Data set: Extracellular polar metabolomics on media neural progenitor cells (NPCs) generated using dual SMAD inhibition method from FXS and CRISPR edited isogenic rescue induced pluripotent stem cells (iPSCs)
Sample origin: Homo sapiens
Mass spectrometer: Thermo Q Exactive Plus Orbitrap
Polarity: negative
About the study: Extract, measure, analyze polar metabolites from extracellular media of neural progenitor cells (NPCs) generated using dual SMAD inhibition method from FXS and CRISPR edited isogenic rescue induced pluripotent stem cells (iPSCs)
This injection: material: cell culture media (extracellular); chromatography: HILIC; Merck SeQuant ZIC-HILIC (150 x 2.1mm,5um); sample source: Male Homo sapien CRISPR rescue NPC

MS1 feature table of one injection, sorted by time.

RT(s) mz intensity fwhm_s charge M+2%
859 76.003 1.2e5 23 - -
859 155.035 1.0e5 14 - -
859 84.019 1.0e5 7 - -
859 189.041 8.4e4 16 - -
859 167.045 8.1e4 12 - -
859 219.088 7.5e4 9 - -
859 201.089 7.1e4 9 - -
859 231.089 6.5e4 11 - -
859 137.071 6.1e4 14 - -
861 172.950 1.2e5 20 - -
861 217.073 1.0e5 14 - -
861 172.964 9.6e4 17 - -
861 135.011 6.8e4 111 - -
861 209.934 6.6e4 124 - -
861 215.093 5.8e4 9 - -
864 102.026 5.7e4 14 - -
865 133.051 5.3e5 6 - -
865 213.078 9.7e4 42 - -
865 190.061 8.6e4 17 - -
865 114.027 5.8e4 81 - -
865 95.060 5.7e4 55 - -
867 150.055 5.4e4 10 - -
869 286.912 3.4e5 184 - -
869 172.965 1.1e5 19 - -
869 78.973 5.7e4 16 - -
871 288.909 1.5e5 178 - -
872 133.051 5.0e5 6 - -
872 89.013 1.3e5 20 - -
872 219.088 6.7e4 6 - -
872 215.093 6.3e4 7 - -
877 172.950 1.4e5 22 - -
877 364.890 8.5e4 159 - -
878 115.029 6.8e4 23 - -
878 168.041 6.6e4 9 - -
880 72.008 5.8e4 36 - -
881 208.934 5.8e5 187 - -
881 109.003 6.3e4 13 - -
881 219.088 5.6e4 13 - -
882 137.939 2.8e5 168 - -
882 211.073 1.0e5 19 - -
